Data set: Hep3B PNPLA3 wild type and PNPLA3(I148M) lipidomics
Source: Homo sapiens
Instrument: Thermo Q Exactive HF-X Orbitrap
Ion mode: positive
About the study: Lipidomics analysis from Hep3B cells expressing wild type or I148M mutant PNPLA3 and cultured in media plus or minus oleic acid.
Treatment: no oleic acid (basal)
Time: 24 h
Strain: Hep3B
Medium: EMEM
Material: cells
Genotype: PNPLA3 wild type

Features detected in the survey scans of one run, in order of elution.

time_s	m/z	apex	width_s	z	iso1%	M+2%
93	298.2739	1.3e6	9	1	21	-
93	280.2634	1.2e6	9	1	18	-
94	264.1746	9.5e5	7	1	23	-
95	267.1719	2.2e6	10	1	14	-
96	298.3467	8.3e5	13	1	20	-
97	385.2735	9.8e5	7	1	25	-
98	371.3266	1.5e6	9	1	22	-
99	268.2634	7.9e5	12	1	22	-
100	378.3212	6.3e5	9	-	-	-
101	279.1590	2.9e6	10	1	18	2
101	301.1409	2.1e6	10	1	18	-
101	324.2168	2.1e6	10	-	-	-
101	300.2896	8.6e5	10	1	20	-
101	316.3209	6.5e5	12	1	20	-
102	286.2739	5.5e5	9	1	19	-
103	416.2674	6.2e5	6	1	21	-
104	329.3160	7.4e5	8	1	23	-
104	468.3084	5.7e6	8	1	24	4
104	228.2685	6.5e5	8	1	20	-
105	460.2936	6.7e5	6	1	21	-
106	568.3396	9.5e5	10	1	32	7
107	504.3198	7.1e5	5	1	22	-
108	468.3892	1.2e6	12	1	26	-
108	548.3459	7.0e5	6	1	27	-
109	512.4156	1.6e6	44	1	30	6
109	526.2927	7.9e5	7	1	32	-
109	592.3722	7.0e5	7	1	32	-
110	556.4417	1.6e6	46	1	30	7
111	644.4941	1.1e6	46	-	-	-
113	544.3397	2.2e6	11	1	33	-
114	452.2771	7.2e5	8	1	26	-
115	332.3310	2.2e6	13	1	26	3
115	425.2144	7.1e5	13	1	22	-
116	502.2928	2.6e6	7	1	28	5
116	520.3398	1.8e6	15	1	31	5
118	258.2791	2.5e6	8	1	17	-
125	482.3241	2.6e6	10	1	26	5
127	316.2845	8.5e5	12	1	20	-
128	326.3779	1.5e6	13	1	24	-
129	790.5884	5.8e5	75	1	49	-
